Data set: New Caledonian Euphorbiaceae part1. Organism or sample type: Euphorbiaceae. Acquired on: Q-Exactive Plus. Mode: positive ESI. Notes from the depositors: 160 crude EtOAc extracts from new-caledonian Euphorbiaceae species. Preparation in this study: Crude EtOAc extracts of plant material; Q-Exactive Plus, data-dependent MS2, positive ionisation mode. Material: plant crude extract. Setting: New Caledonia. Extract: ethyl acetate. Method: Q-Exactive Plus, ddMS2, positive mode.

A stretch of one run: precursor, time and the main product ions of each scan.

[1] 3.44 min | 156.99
mass	Rel. Int.
53.9397	0.069
70.9424	0.015
72.9377	0.047
73.9381	0.018
74.9380	0.299
78.9974	0.106
86.9735	0.014
88.9528	0.023
90.9481	0.016
92.9484	0.105
97.0078	0.239
106.9921	0.591
110.0715	0.055
113.9637	0.046
114.9655	0.035
115.9641	1.000
116.9617	0.012
116.9728	0.023
125.0025	0.806
126.9553	0.104
132.9763	0.016
133.9503	0.048
133.9745	0.196
142.0774	0.025
144.9660	0.031
151.9605	0.017

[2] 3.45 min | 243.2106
mass	Rel. Int.
55.0548	0.051
69.0703	0.054
81.0702	0.231
83.0859	0.050
93.0700	0.092
95.0857	0.294
97.1014	0.069
105.0700	0.136
107.0856	0.143
109.1012	0.145
119.0855	0.332
121.1010	0.168
123.1169	0.059
131.0851	0.053
133.1010	0.189
135.1166	0.189
145.1009	0.156
147.1166	0.262
149.1322	0.139
159.1166	0.173
161.1321	0.287
162.1353	0.037
163.1475	0.064
173.1322	0.193
187.1477	0.316
201.1632	0.113
215.1789	0.090
243.2102	1.000

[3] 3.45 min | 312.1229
mass	Rel. Int.
98.0965	0.041
109.0648	0.015
121.0647	0.067
131.0489	0.021
135.0444	0.013
136.0755	0.344
137.0593	0.040
137.0791	0.015
145.0648	0.032
150.0911	0.106
159.0436	0.052
161.0601	0.012
176.0703	0.049
187.0384	0.018
190.0494	0.186
191.0558	0.022
209.0957	0.521
210.0994	0.043
237.0905	0.641
238.0942	0.058
267.1010	1.000
268.1042	0.094
294.1134	0.013
295.0965	0.016
312.1222	0.117

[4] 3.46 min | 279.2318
mass	Rel. Int.
55.0548	0.126
67.0548	0.714
69.0704	0.294
79.0546	0.181
81.0703	1.000
83.0859	0.195
85.0652	0.079
91.0545	0.096
93.0701	0.300
95.0858	0.980
97.0651	0.091
97.1014	0.100
105.0700	0.102
107.0857	0.291
109.1013	0.562
119.0856	0.119
121.1012	0.379
123.1168	0.260
133.1010	0.118
135.1168	0.263
137.1322	0.113
145.1008	0.086
147.1165	0.151
149.0231	0.173
149.1321	0.107
161.1323	0.107
261.2212	0.144
279.2321	0.131

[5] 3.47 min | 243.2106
mass	Rel. Int.
55.0549	0.084
69.0703	0.082
81.0703	0.346
93.0701	0.127
95.0858	0.375
105.0701	0.207
107.0856	0.239
109.1013	0.202
119.0856	0.423
120.0889	0.087
121.1012	0.224
123.1169	0.082
131.0854	0.085
133.1010	0.267
135.1167	0.245
145.1010	0.194
147.1166	0.308
149.1322	0.155
159.1167	0.199
161.1322	0.353
162.1353	0.093
163.1481	0.084
173.1322	0.262
187.1479	0.372
188.1513	0.084
201.1635	0.152
215.1791	0.098
243.2104	1.000

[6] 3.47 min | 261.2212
mass	Rel. Int.
63.8890	0.694
67.0547	0.248
69.0705	0.319
81.0702	0.402
91.0544	0.155
93.0703	0.325
95.0858	0.754
105.0703	0.298
107.0857	0.576
109.1011	0.343
119.0855	0.649
121.1011	0.753
123.1169	0.247
125.0959	0.216
133.1011	1.000
135.1167	0.830
139.1114	0.347
145.1008	0.223
147.1164	0.361
149.1323	0.237
159.1168	0.394
161.1325	0.297
163.1482	0.192
173.1324	0.327
187.1474	0.475
201.0909	0.205
243.2108	0.548
261.2213	0.647

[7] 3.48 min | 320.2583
mass	Rel. Int.
55.0548	0.011
58.0658	0.459
67.0548	0.017
76.0762	1.000
79.0546	0.032
81.0704	0.023
91.0544	0.046
93.0702	0.022
95.0859	0.010
105.0700	0.057
117.0700	0.011
119.0859	0.023
129.0697	0.020
131.0862	0.012
320.2579	0.183

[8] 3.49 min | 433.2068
mass	Rel. Int.
55.0548	0.059
73.0291	0.015
83.0495	0.093
83.0858	0.017
85.0649	0.011
89.0235	0.011
89.0598	0.019
101.0596	0.032
111.0441	0.231
113.0595	0.024
127.0754	0.061
129.0546	0.046
137.0595	0.010
155.0699	1.000
156.0733	0.052
173.0805	0.222
199.0963	0.017
217.1067	0.090

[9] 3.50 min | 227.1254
mass	Rel. Int.
55.0549	0.056
57.0705	0.047
67.0551	0.041
69.0704	0.092
81.0702	0.038
83.0859	0.096
93.0703	0.045
97.1017	0.063
121.1014	0.051
125.0957	0.066
185.1331	0.041
188.1811	0.038
203.9368	0.074
212.8487	0.039
227.1250	1.000

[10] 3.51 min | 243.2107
mass	Rel. Int.
55.0548	0.053
81.0702	0.239
93.0700	0.061
95.0859	0.295
97.1013	0.046
105.0699	0.190
107.0856	0.196
109.1017	0.202
119.0856	0.404
121.1010	0.219
123.1167	0.059
133.1009	0.220
135.1165	0.207
145.1010	0.263
147.0799	0.052
147.1167	0.357
149.1322	0.162
159.1165	0.190
161.0963	0.047
161.1324	0.275
163.1473	0.043
173.1321	0.258
187.1121	0.052
187.1477	0.331
201.1636	0.182
210.8833	0.044
215.1791	0.062
243.2104	1.000

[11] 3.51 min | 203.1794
mass	Rel. Int.
57.0704	0.058
62.0605	0.057
67.0547	0.026
69.0703	0.106
81.0703	0.344
83.0861	0.031
84.9600	0.155
91.0543	0.048
93.0704	0.122
95.0858	0.541
105.0700	0.340
107.0857	0.391
109.1014	0.364
119.0492	0.060
119.0856	0.318
121.1012	0.135
123.1168	0.093
129.0695	0.031
133.1010	0.284
135.1167	0.030
145.1005	0.035
146.1046	0.028
147.1167	0.667
161.0959	0.029
161.1323	0.213
175.0752	0.330
175.1481	0.134
203.1792	1.000

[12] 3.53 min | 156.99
mass	Rel. Int.
53.9397	0.059
72.9376	0.044
73.9381	0.022
74.9381	0.293
78.9975	0.091
88.9527	0.019
90.9481	0.021
92.9484	0.105
97.0079	0.176
105.9554	0.015
106.9922	0.535
110.0715	0.045
112.9762	0.010
113.9638	0.050
114.9667	0.036
115.9642	1.000
116.9728	0.020
125.0026	0.671
126.9555	0.077
129.0697	0.014
131.9743	0.011
132.9756	0.015
133.9500	0.043
133.9746	0.191
142.0774	0.031
144.9659	0.026
148.0188	0.011
151.9604	0.022

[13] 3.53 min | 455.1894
mass	Rel. Int.
95.0860	0.038
105.1402	0.022
107.0857	0.036
109.1011	0.027
114.0918	0.048
119.0854	0.039
121.1016	0.027
131.0855	0.025
133.1010	0.052
142.0264	0.024
155.0852	0.024
161.1323	0.030
175.1478	0.028
187.1111	0.030
187.1481	0.038
203.8630	0.021
291.1038	0.028
455.1882	1.000

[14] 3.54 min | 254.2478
mass	Rel. Int.
55.0548	0.052
57.0705	0.014
58.0657	0.464
64.9717	0.062
67.0546	0.063
69.0703	0.015
72.0813	0.037
76.0761	1.000
79.0547	0.014
81.0702	0.119
83.0861	0.014
93.0698	0.011
95.0856	0.114
109.1013	0.038
121.1012	0.011
254.2473	0.393

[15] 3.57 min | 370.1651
mass	Rel. Int.
53.0632	0.029
75.9081	0.026
95.0859	0.032
111.1064	0.027
121.1017	0.033
138.8890	0.027
219.0804	0.321
229.0755	0.058
232.0764	0.051
247.0752	1.000
248.0808	0.068
251.1044	0.042
264.0774	0.195
264.1025	0.244
265.0858	0.041
267.1024	0.116
269.1063	0.073
276.0810	0.032
279.1011	0.822
280.1073	0.187
281.1070	0.043
296.1029	0.148
296.1323	0.255
311.1273	0.036
324.0863	0.033
333.1743	0.059
351.1845	0.067

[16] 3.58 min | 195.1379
mass	Rel. Int.
55.9351	0.184
61.0113	0.155
67.0547	0.408
69.0706	0.154
79.0548	0.226
81.0340	0.167
81.0703	1.000
83.0496	0.132
90.9481	0.249
91.0544	0.254
93.0702	0.568
95.0858	0.375
97.0650	0.149
105.9173	0.184
107.0857	0.329
117.0700	0.157
118.9248	0.275
121.0649	0.115
121.1011	0.144
133.1010	0.381
135.1167	0.521
136.9351	0.181
149.1322	0.227
159.1165	0.224
166.9953	0.132
177.1270	0.188
185.0057	0.125
195.1375	0.196

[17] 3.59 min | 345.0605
mass	Rel. Int.
285.0387	0.115
286.0103	0.019
286.0454	0.023
301.0337	0.035
312.0264	0.025
313.0337	1.000
314.0386	0.150
315.0128	0.126
329.0294	0.092
330.0364	0.920
331.0398	0.097
345.0600	0.799

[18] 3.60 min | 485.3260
mass	Rel. Int.
95.0859	0.046
97.0650	0.020
107.0855	0.047
119.0856	0.044
121.1013	0.046
123.0803	0.022
133.1013	0.044
135.0805	0.019
145.1013	0.022
147.1171	0.025
149.0957	0.051
151.1116	0.052
159.1167	0.042
171.1158	0.020
173.1321	0.024
175.1478	0.047
213.1273	0.020
229.1585	0.019
269.1898	0.235
269.2173	0.020
287.2008	0.150
305.2107	1.000
306.2146	0.118
419.2942	0.051
437.3021	0.021
455.3154	0.070
467.3168	0.050
485.3220	0.073

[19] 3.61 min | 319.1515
mass	Rel. Int.
95.0854	0.032
206.0910	0.044
213.1644	0.030
319.1516	1.000

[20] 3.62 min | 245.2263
mass	Rel. Int.
55.0549	0.174
64.0460	0.167
67.0548	0.094
69.0704	0.163
81.0703	0.550
83.0859	0.146
93.0703	0.272
95.0858	0.538
97.1014	0.482
105.0702	0.109
107.0857	0.449
109.1013	0.543
119.0857	0.141
121.1012	0.488
123.1168	0.399
133.1009	0.166
135.1167	0.444
137.1323	0.114
147.1164	0.186
149.1323	1.000
150.1355	0.065
161.1321	0.265
163.1478	0.877
164.1513	0.062
175.1479	0.548
189.1635	0.565
203.1793	0.067
245.2262	0.759

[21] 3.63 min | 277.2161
mass	Rel. Int.
69.0704	0.183
81.0703	0.314
83.0496	0.650
93.0701	0.252
95.0859	0.316
105.0701	0.204
107.0858	0.316
109.1014	0.433
119.0856	0.268
121.1012	0.846
123.0803	0.140
123.1168	0.272
133.1011	0.193
135.0803	0.260
135.1167	0.468
145.1011	0.140
147.1168	0.116
149.0959	0.248
159.1166	0.115
161.1323	0.320
175.1477	0.227
185.1324	0.133
189.1275	0.120
201.1629	0.113
203.1429	0.140
241.1948	0.281
259.2054	0.447
277.2156	1.000

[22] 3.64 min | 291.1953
mass	Rel. Int.
55.0549	0.378
67.0547	0.476
79.0547	0.504
81.0703	0.905
83.0859	0.372
93.0702	0.442
95.0495	0.311
95.0859	0.542
97.1014	0.521
105.0701	0.354
107.0855	0.576
109.1013	0.312
117.0698	0.381
119.0856	0.871
121.0648	0.363
121.1013	0.360
123.0803	0.555
125.0959	0.384
131.0860	0.492
135.0802	0.396
137.0960	0.301
145.1008	0.577
147.0800	0.682
149.0957	0.383
159.1167	0.301
161.0957	0.307
273.1847	0.681
291.1949	1.000

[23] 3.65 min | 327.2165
mass	Rel. Int.
55.0548	0.196
67.0547	0.178
69.0338	0.067
79.0545	0.073
81.0704	0.412
83.0495	0.062
83.0859	0.279
89.0601	0.069
93.0700	0.308
95.0494	0.211
95.0857	0.198
97.1013	0.649
105.0700	0.067
107.0857	0.297
119.0856	0.096
121.1011	0.086
123.0805	0.560
123.1170	0.062
125.0962	1.000
137.0591	0.078
137.0958	0.084
145.1013	0.089
153.0905	0.067
159.1170	0.058
165.0923	0.128
171.1009	0.096
189.1122	0.306
273.1845	0.204

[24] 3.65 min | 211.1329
mass	Rel. Int.
55.0549	0.291
57.0341	0.056
67.0548	0.251
69.0703	0.144
71.0495	0.063
79.0548	0.223
81.0340	1.000
81.0703	0.342
83.0496	0.528
83.0860	0.351
91.0546	0.280
93.0703	0.285
95.0495	0.368
95.0861	0.215
97.1014	0.158
105.0700	0.192
107.0857	0.177
109.1013	0.060
111.0805	0.072
119.0857	0.258
121.1012	0.065
129.0696	0.126
131.0854	0.113
133.1008	0.244
147.1164	0.194
157.1008	0.184
175.1114	0.247
193.1222	0.193

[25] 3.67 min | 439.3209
mass	Rel. Int.
81.0704	0.450
95.0858	0.741
107.0857	0.671
109.1015	0.564
119.0855	0.648
121.1011	0.664
123.1169	0.349
133.1011	0.718
135.1171	0.509
145.1010	0.598
147.1166	0.620
149.1323	0.355
157.1011	0.418
159.1167	0.675
161.1324	0.646
171.1164	0.633
173.1324	1.000
175.1479	0.417
185.1319	0.495
187.1478	0.578
189.1278	0.479
191.1432	0.550
199.1478	0.465
201.1641	0.439
203.1430	0.352
213.1637	0.365
215.1431	0.340
217.1583	0.393

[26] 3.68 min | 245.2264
mass	Rel. Int.
55.0549	0.193
67.0549	0.064
69.0704	0.231
79.0547	0.073
81.0703	0.557
83.0859	0.215
91.0548	0.060
93.0700	0.346
95.0859	0.703
97.1014	0.522
105.0702	0.221
107.0857	0.485
109.1013	0.541
119.0851	0.277
121.1012	0.500
123.1166	0.447
133.1011	0.244
135.1168	0.618
137.1321	0.068
147.1168	0.160
149.1323	1.000
161.1324	0.288
163.1479	0.881
175.1478	0.587
177.1632	0.076
189.1636	0.443
227.1793	0.057
245.2262	0.708

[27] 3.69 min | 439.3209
mass	Rel. Int.
81.0703	0.414
85.0654	0.454
93.0702	0.351
95.0858	0.780
105.0700	0.342
107.0858	0.683
109.1014	0.557
119.0858	0.663
121.1013	0.899
133.1011	0.903
135.1169	0.467
145.1012	0.557
147.1167	0.796
149.1324	0.324
157.1011	0.512
159.1168	0.818
161.1323	0.461
171.1165	0.605
173.1324	1.000
175.1481	0.460
185.1324	0.366
187.1477	0.644
189.1272	0.346
191.1428	0.446
199.1484	0.511
201.1626	0.415
203.1429	0.393
422.3138	0.309

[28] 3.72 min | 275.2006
mass	Rel. Int.
55.0549	0.232
67.0548	0.231
69.0703	0.301
79.0548	0.220
81.0705	0.423
83.0860	0.091
91.0545	0.378
93.0701	0.285
95.0858	0.415
105.0702	0.796
107.0857	0.353
109.1013	0.297
117.0693	0.105
119.0859	0.762
121.1013	0.329
131.0857	0.273
133.1011	0.943
135.0806	0.230
145.1010	0.337
147.1172	0.618
149.0964	0.131
159.1167	0.369
161.1323	0.118
163.1113	0.098
208.8831	0.207
226.8935	0.267
257.1905	0.115
275.1999	1.000

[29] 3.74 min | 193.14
mass	Rel. Int.
72.0449	0.039
91.0545	0.014
100.0760	0.080
109.0650	0.016
119.0493	1.000
120.0525	0.163
193.1416	0.116

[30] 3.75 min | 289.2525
mass	Rel. Int.
67.0547	0.141
69.0704	0.152
81.0703	0.407
93.0701	0.203
95.0858	0.505
105.0701	0.138
107.0857	0.328
109.1014	0.385
119.0856	0.163
121.1012	0.241
123.1169	0.343
133.1007	0.121
135.1167	0.211
137.1324	0.099
147.1168	0.167
149.1324	0.503
159.1173	0.065
161.1321	0.182
163.1479	1.000
164.1512	0.069
173.1324	0.065
175.1478	0.184
177.1638	0.075
189.1636	0.108
201.1634	0.065
215.1800	0.111
271.2412	0.170
289.2520	0.208

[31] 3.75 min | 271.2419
mass	Rel. Int.
67.0548	0.096
69.0704	0.121
81.0703	0.232
83.0859	0.061
93.0703	0.094
95.0858	0.413
105.0701	0.148
107.0857	0.237
109.1013	0.759
119.0856	0.161
121.1012	0.231
123.1168	0.154
133.1011	0.169
135.1167	0.151
145.1010	0.072
147.1168	0.193
149.1323	0.378
159.1168	0.077
161.1322	0.279
163.1479	0.471
173.1323	0.096
175.1479	0.340
177.1634	0.109
187.1481	0.126
189.1635	0.178
201.1636	0.241
215.1792	0.266
271.2416	1.000

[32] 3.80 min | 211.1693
mass	Rel. Int.
67.0547	0.077
69.0702	0.050
71.0497	0.496
79.0546	0.046
81.0703	0.175
83.0859	0.030
85.0653	0.030
93.0702	0.123
95.0859	0.204
99.0808	0.079
105.0701	0.362
107.0857	1.000
108.0894	0.033
109.1014	0.108
119.0858	0.153
121.1014	0.099
123.1167	0.124
125.0959	0.112
133.1010	0.134
135.1167	0.338
137.0961	0.039
147.1168	0.036
151.1118	0.135
153.1270	0.039
165.1267	0.030
175.1476	0.251
188.9250	0.032
193.1588	0.091

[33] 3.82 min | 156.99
mass	Rel. Int.
53.9397	0.060
72.9376	0.035
73.9380	0.022
74.9380	0.291
78.9974	0.084
84.0810	0.013
88.9526	0.015
90.9479	0.014
92.9484	0.099
97.0078	0.198
106.9921	0.496
110.0715	0.045
113.9640	0.033
114.9657	0.031
115.9641	1.000
116.9617	0.012
116.9727	0.021
125.0024	0.663
126.9553	0.066
130.0072	0.013
131.9740	0.014
132.9760	0.014
133.9501	0.033
133.9744	0.206
134.0669	0.016
142.0775	0.023
144.9658	0.023
151.9607	0.014

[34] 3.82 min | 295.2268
mass	Rel. Int.
69.0703	0.292
71.0497	0.558
79.0547	0.245
81.0702	0.564
83.0859	0.231
91.0545	0.143
93.0702	0.462
95.0494	0.296
95.0858	0.788
97.0651	0.336
99.0808	0.134
105.0699	0.369
107.0855	0.776
111.0806	0.300
119.0857	0.274
121.1011	0.218
127.1116	1.000
131.0853	0.233
133.1007	0.587
135.1168	0.130
151.1119	0.142
155.1069	0.131
163.1484	0.130
173.1324	0.634
179.1430	0.220
191.1427	0.437
209.1534	0.237
218.8685	0.143

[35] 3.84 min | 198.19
mass	Rel. Int.
55.0547	0.024
57.0704	0.026
69.0703	0.030
74.0969	0.077
81.0702	0.013
83.0859	0.044
93.0701	0.011
95.0858	0.011
97.1014	0.013
100.0755	0.026
106.9920	0.025
107.0856	0.023
114.0916	0.022
125.0025	0.031
126.9557	0.011
133.1008	0.021
135.1168	0.023
143.0850	0.010
157.1007	0.035
165.0545	1.000
166.0578	0.357
167.0597	0.029
171.1166	0.010
174.9844	0.035
179.1066	0.027

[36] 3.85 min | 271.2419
mass	Rel. Int.
67.0548	0.096
69.0704	0.132
81.0703	0.289
93.0703	0.129
95.0859	0.449
105.0701	0.163
107.0858	0.244
109.1014	0.506
119.0856	0.176
121.1013	0.282
123.1171	0.209
133.1011	0.257
135.1166	0.142
137.1322	0.095
147.1166	0.229
149.1322	0.320
159.1168	0.089
161.1323	0.293
163.1478	0.256
173.1325	0.093
175.1481	0.340
177.1637	0.093
187.1474	0.157
189.1633	0.187
201.1633	0.248
215.1792	0.306
229.1947	0.095
271.2417	1.000

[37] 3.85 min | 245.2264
mass	Rel. Int.
55.0548	0.130
67.0548	0.047
69.0704	0.129
81.0703	0.369
83.0859	0.126
93.0702	0.155
95.0858	0.443
97.1014	0.461
105.0702	0.068
107.0857	0.324
109.1013	0.271
119.0856	0.088
121.1012	0.321
123.1169	0.236
133.1011	0.094
135.1167	0.348
137.1323	0.087
147.1167	0.122
149.1323	1.000
150.1357	0.075
161.1323	0.190
163.1479	0.922
164.1512	0.070
175.1479	0.397
189.1636	0.443
190.1667	0.065
203.1793	0.057
245.2261	0.667

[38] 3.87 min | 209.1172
mass	Rel. Int.
55.0549	0.020
81.0702	0.017
93.0703	0.018
95.0860	0.021
97.0652	0.017
107.0857	0.036
117.9594	0.073
121.0649	0.042
121.1011	0.020
135.0807	0.016
147.0803	0.020
149.0590	0.032
151.0752	0.057
162.0676	0.021
163.0755	0.057
166.0625	0.065
168.0780	0.086
177.0910	0.070
178.0987	1.000
179.0698	0.058
179.1046	0.153
181.0856	0.292
185.9277	0.123
186.9275	0.018
194.0936	0.273
195.0973	0.017
203.9383	0.334
209.1169	0.408

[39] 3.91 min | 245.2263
mass	Rel. Int.
55.0548	0.193
67.0547	0.044
69.0704	0.139
81.0703	0.449
83.0859	0.168
93.0702	0.179
95.0858	0.464
97.1015	0.442
105.0701	0.090
107.0858	0.369
108.0890	0.037
109.1014	0.299
119.0857	0.098
121.1013	0.372
123.1170	0.287
133.1014	0.138
135.1168	0.365
137.1327	0.149
145.1015	0.042
147.1166	0.104
149.1324	1.000
150.1360	0.079
161.1320	0.242
163.1479	0.958
175.1480	0.432
189.1637	0.553
190.1670	0.073
245.2262	0.720

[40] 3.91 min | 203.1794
mass	Rel. Int.
55.0548	0.032
64.9561	0.030
67.0547	0.059
69.0704	0.087
79.0546	0.026
81.0703	0.251
83.0859	0.032
84.9601	0.057
91.0547	0.043
93.0702	0.148
95.0858	0.592
97.1014	0.027
105.0701	0.324
107.0857	0.334
109.1013	0.488
119.0856	0.534
120.0886	0.037
121.1013	0.185
123.1169	0.106
133.1011	0.369
134.1048	0.034
135.1169	0.039
145.1010	0.031
147.1166	0.525
148.1202	0.039
161.1322	0.257
175.1478	0.216
203.1792	1.000

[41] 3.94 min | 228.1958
mass	Rel. Int.
55.0550	0.191
67.0548	0.343
69.0704	0.237
81.0703	0.456
83.0860	0.403
85.0652	0.057
93.0702	0.152
95.0859	1.000
97.0650	0.075
97.1015	0.212
105.0700	0.097
107.0857	0.091
109.1013	0.584
113.9638	0.067
119.0856	0.220
121.1013	0.067
123.1168	0.091
133.1012	0.203
135.1169	0.061
137.0956	0.054
143.0858	0.054
145.1012	0.072
147.1170	0.115
151.1481	0.035
171.1167	0.066
175.1481	0.142
185.1333	0.035
212.0653	0.164

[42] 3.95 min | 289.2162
mass	Rel. Int.
69.0704	0.073
81.0703	0.162
83.0859	0.068
93.0702	0.148
95.0858	0.531
107.0857	0.352
109.1014	0.405
119.0857	0.085
121.1012	0.601
123.1169	0.234
133.1010	0.271
135.1167	0.719
145.1008	0.078
147.1167	0.293
149.1324	0.297
159.1167	0.148
161.1321	0.126
163.1481	0.090
173.1324	0.217
187.1479	0.236
193.1222	0.103
201.1637	0.102
205.1221	0.083
219.1376	0.108
233.1537	0.086
243.2105	1.000
244.2139	0.104
289.2160	0.265

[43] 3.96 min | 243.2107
mass	Rel. Int.
69.0704	0.050
81.0703	0.207
83.0860	0.045
93.0702	0.108
95.0858	0.330
97.1014	0.043
105.0701	0.116
107.0857	0.202
109.1013	0.164
119.0856	0.283
121.1012	0.241
123.1169	0.071
131.0855	0.059
133.1011	0.260
135.1167	0.229
145.1010	0.128
147.1166	0.215
149.1322	0.194
159.1166	0.229
161.1322	0.171
163.1476	0.051
173.1323	0.302
175.1471	0.037
187.1479	0.326
188.1514	0.030
201.1635	0.136
215.1787	0.055
243.2104	1.000

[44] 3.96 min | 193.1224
mass	Rel. Int.
55.0549	0.050
58.0658	0.013
67.0548	0.013
71.0496	0.043
79.0546	0.028
81.0703	0.032
83.0494	0.029
91.0545	0.033
93.0703	0.084
95.0857	0.031
99.0443	0.119
105.0701	0.236
107.0859	0.060
107.9599	0.038
109.1014	0.027
119.0492	0.039
119.0856	0.131
121.1014	0.023
133.0647	0.043
133.1011	0.341
135.0441	0.029
135.1168	0.051
147.1166	1.000
148.1202	0.059
157.1009	0.033
175.1111	0.055
175.1477	0.056
193.1220	0.152

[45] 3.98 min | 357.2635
mass	Rel. Int.
55.0548	0.133
67.0548	0.611
69.0703	0.216
71.0495	0.135
79.0546	0.139
81.0703	0.937
83.0860	0.165
85.0651	0.043
91.0545	0.118
93.0702	0.221
95.0859	1.000
97.0648	0.053
97.1017	0.108
105.0700	0.048
107.0856	0.170
109.1014	0.465
119.0855	0.120
121.1013	0.231
123.1170	0.161
131.0856	0.049
133.1008	0.117
135.1169	0.145
137.1322	0.038
145.1008	0.049
147.1165	0.057
161.1327	0.098
173.1322	0.059
175.1477	0.039

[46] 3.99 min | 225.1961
mass	Rel. Int.
55.0548	0.022
61.0402	0.100
83.0859	0.144
100.1123	0.825
101.1156	0.036
143.1177	0.202
156.9758	0.015
192.9111	0.015
225.1958	1.000

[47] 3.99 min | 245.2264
mass	Rel. Int.
55.0548	0.221
67.0548	0.134
69.0705	0.251
81.0703	0.698
83.0860	0.238
93.0702	0.332
95.0858	0.697
97.1014	0.520
105.0701	0.140
107.0858	0.573
109.1013	0.572
119.0854	0.232
121.1012	0.547
123.1168	0.466
133.1014	0.202
135.1166	0.664
136.1199	0.069
137.1323	0.226
145.1012	0.151
147.1169	0.219
149.1323	1.000
150.1348	0.068
161.1323	0.331
163.1479	0.629
175.1477	0.570
187.1481	0.149
189.1635	0.498
245.2263	0.865

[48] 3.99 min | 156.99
mass	Rel. Int.
53.9398	0.043
57.0705	0.013
70.9423	0.012
72.9376	0.039
73.9380	0.022
74.9380	0.307
78.9974	0.082
86.9735	0.012
90.9481	0.013
92.9484	0.112
97.0079	0.196
102.0915	0.046
106.9922	0.481
110.0714	0.038
113.9639	0.041
114.9656	0.033
115.9642	1.000
116.9730	0.021
125.0025	0.606
126.9554	0.072
130.0079	0.011
131.9741	0.012
132.9754	0.013
133.9501	0.025
133.9745	0.200
142.0776	0.017
144.9656	0.026
151.9603	0.014

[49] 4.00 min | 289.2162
mass	Rel. Int.
69.0704	0.103
81.0704	0.194
83.0860	0.090
93.0702	0.224
95.0858	0.520
107.0856	0.345
109.1012	0.351
119.0854	0.119
121.1012	0.563
123.1168	0.221
133.1010	0.271
135.1167	0.644
145.1011	0.093
147.1164	0.262
149.1324	0.304
159.0803	0.088
159.1164	0.179
161.1324	0.158
163.1481	0.092
173.1324	0.168
179.1073	0.088
187.1482	0.224
193.1223	0.125
219.1383	0.117
233.1534	0.095
243.2104	1.000
244.2141	0.138
289.2160	0.281

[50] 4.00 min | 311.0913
mass	Rel. Int.
55.0548	0.007
81.0703	0.009
83.0858	0.006
93.0702	0.007
98.0966	0.045
107.0858	0.006
119.0854	0.007
133.1015	0.006
147.1168	0.006
281.0792	0.006
296.0674	0.464
297.0704	0.043
311.0907	1.000

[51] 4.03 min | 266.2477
mass	Rel. Int.
55.0548	0.055
62.0607	1.000
67.0547	0.069
69.0705	0.057
79.0546	0.102
81.0703	0.216
83.0859	0.026
93.0700	0.159
95.0859	0.102
107.0858	0.083
109.1014	0.024
119.0858	0.015
121.1014	0.023
123.0809	0.013
123.1173	0.018
135.1165	0.026
149.1319	0.015
203.8800	0.013
220.9050	0.018
266.2467	0.170
